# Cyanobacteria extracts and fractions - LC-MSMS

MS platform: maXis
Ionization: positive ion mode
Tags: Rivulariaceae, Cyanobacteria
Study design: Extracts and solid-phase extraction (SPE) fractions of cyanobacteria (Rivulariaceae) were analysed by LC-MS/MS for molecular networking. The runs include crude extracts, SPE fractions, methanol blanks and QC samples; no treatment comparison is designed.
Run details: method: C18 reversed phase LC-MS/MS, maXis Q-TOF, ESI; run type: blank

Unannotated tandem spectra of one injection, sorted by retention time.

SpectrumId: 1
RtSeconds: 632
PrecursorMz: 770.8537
x: [226.936,362.918,158.944,430.907,227.940,294.925]
RelativeIntensity: [100.0,19.4,15.6,11.5,8.5,8.3]

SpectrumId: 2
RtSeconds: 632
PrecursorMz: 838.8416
x: [226.935,430.909,362.919,158.943,294.926,498.897,90.947,200.934]
RelativeIntensity: [100.0,35.7,29.3,11.9,10.5,6.6,5.1,5.0]

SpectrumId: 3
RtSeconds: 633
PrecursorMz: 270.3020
x: [270.301,186.203,226.234,187.204,132.966]
RelativeIntensity: [100.0,30.4,16.0,4.3,2.8]

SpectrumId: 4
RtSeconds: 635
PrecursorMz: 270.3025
x: [270.302,186.203,226.237,134.981,187.208,268.252,227.243,204.042,184.187,102.099]
RelativeIntensity: [100.0,41.9,18.0,8.5,6.1,5.7,4.2,3.6,3.5,3.5]

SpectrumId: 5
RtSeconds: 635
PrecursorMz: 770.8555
x: [226.935,362.918,158.942,430.906,90.947]
RelativeIntensity: [100.0,22.3,17.1,10.0,4.7]

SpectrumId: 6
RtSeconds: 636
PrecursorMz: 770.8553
x: [226.935,362.917,158.943,430.910,227.941,294.929,90.947]
RelativeIntensity: [100.0,24.9,21.3,16.1,8.5,7.5,6.8]

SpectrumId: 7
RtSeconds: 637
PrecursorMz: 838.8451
x: [226.936,362.918,430.911,158.943,498.901,294.927,296.984,200.932,90.946,227.939]
RelativeIntensity: [100.0,43.3,28.1,18.6,9.4,7.4,5.8,5.8,5.6,5.1]

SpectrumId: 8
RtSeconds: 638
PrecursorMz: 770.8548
x: [226.935,362.917,158.943,430.909,294.928,227.937,90.948]
RelativeIntensity: [100.0,22.3,17.6,15.1,12.5,6.1,5.9]

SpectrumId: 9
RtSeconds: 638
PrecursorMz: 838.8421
x: [226.934,362.916,430.905,158.941,294.929,566.887,498.902,363.922,404.969]
RelativeIntensity: [100.0,46.0,25.6,13.2,12.7,5.1,4.7,4.5,4.1]

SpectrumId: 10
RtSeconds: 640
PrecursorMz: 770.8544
x: [226.935,362.918,158.943,430.906,294.925,431.910,227.939]
RelativeIntensity: [100.0,27.5,13.1,12.6,8.9,5.1,4.5]

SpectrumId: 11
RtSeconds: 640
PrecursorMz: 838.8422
x: [226.935,362.918,430.908,158.942,294.927,227.939,498.896]
RelativeIntensity: [100.0,28.8,21.7,13.2,10.6,7.1,6.9]

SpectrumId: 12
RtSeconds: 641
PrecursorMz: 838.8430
x: [226.936,430.906,362.918,158.942,294.926,498.895,90.948]
RelativeIntensity: [100.0,25.9,25.0,9.5,6.7,6.3,4.2]

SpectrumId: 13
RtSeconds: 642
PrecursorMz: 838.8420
x: [226.935,362.917,430.907,158.944,294.929,227.936,566.885]
RelativeIntensity: [100.0,39.3,35.2,13.2,5.7,5.2,4.4]

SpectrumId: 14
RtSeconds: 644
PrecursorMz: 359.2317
x: [359.232,90.948,158.944,226.936,156.965,222.959,357.246]
RelativeIntensity: [100.0,70.2,37.3,15.6,8.4,5.9,4.1]

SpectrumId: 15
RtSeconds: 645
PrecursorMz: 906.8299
x: [226.935,362.920,430.907,158.943,498.901,227.941,292.950,294.930,363.922,566.887]
RelativeIntensity: [100.0,43.2,37.9,13.9,12.6,7.4,6.3,5.4,5.1,4.1]

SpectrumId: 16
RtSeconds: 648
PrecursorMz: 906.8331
x: [226.935,362.919,430.908,158.943,566.889,294.927,498.893,200.932,431.916,227.936]
RelativeIntensity: [100.0,43.5,42.9,19.1,12.8,12.6,12.4,8.4,6.0,4.5]

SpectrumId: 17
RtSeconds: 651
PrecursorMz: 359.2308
x: [359.230,90.947,158.942,357.194,226.933,156.963,357.165,89.015]
RelativeIntensity: [100.0,55.4,24.5,13.8,13.1,6.0,4.3,4.2]

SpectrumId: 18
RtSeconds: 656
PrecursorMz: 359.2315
x: [359.232,90.947,158.942,222.956,226.936,156.965,291.146,163.054,257.217]
RelativeIntensity: [100.0,68.6,36.0,10.2,8.1,5.3,4.8,4.2,3.8]

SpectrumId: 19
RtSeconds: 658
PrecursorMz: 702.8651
x: [226.936,158.943,362.916,294.927,430.905,90.949,227.937]
RelativeIntensity: [100.0,28.8,14.8,7.8,7.6,6.2,5.8]

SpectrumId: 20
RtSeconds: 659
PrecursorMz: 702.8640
x: [226.936,158.943,362.916,90.948,294.928]
RelativeIntensity: [100.0,27.9,14.7,7.4,5.5]

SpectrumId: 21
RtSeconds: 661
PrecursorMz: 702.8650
x: [226.936,158.942,362.916,294.927,430.903,90.946]
RelativeIntensity: [100.0,28.1,11.7,8.3,7.5,5.7]

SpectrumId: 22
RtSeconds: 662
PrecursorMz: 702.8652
x: [226.936,158.943,362.918,430.908,90.947,227.939,294.924]
RelativeIntensity: [100.0,24.5,16.9,6.4,4.9,4.8,4.6]

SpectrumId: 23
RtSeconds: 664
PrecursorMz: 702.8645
x: [226.935,158.942,362.918,294.926,430.905,90.949]
RelativeIntensity: [100.0,25.2,17.5,6.2,5.2,4.3]

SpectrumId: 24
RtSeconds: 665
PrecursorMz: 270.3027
x: [270.302,186.202,226.236,204.040,134.980,227.236,158.166,187.204]
RelativeIntensity: [100.0,41.0,23.0,5.2,4.8,4.6,3.9,3.9]

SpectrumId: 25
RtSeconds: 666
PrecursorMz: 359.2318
x: [359.232,90.948,158.945,226.935,357.192,156.965,159.989,205.024]
RelativeIntensity: [100.0,65.8,40.8,16.7,15.5,8.2,4.5,4.1]

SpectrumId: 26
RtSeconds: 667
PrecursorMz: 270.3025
x: [270.303,186.203,226.236,187.207,170.171,132.961,102.102,227.235,230.125,172.147]
RelativeIntensity: [100.0,28.4,21.9,4.6,3.5,3.5,3.4,3.3,2.9,2.9]

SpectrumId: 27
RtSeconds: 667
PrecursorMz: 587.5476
x: [587.547,158.943,90.949,226.935,319.101,315.174,217.068,283.271,431.955,585.516]
RelativeIntensity: [100.0,10.8,5.9,5.1,4.5,3.1,2.4,2.4,2.2,2.1]

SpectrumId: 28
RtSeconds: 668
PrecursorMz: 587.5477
x: [587.547,226.936,90.949,245.098,158.941,200.936,519.277,216.903,217.063,319.105]
RelativeIntensity: [100.0,5.2,4.3,4.2,3.0,2.6,2.5,2.4,2.2,2.1]

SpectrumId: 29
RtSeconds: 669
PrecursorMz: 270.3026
x: [270.302,186.203,226.236,187.205,128.117,227.245,254.234]
RelativeIntensity: [100.0,47.8,21.6,7.4,5.1,3.9,2.9]

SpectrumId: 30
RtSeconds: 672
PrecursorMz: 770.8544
x: [226.935,362.916,158.944,430.908,294.929]
RelativeIntensity: [100.0,30.4,14.1,9.5,7.3]
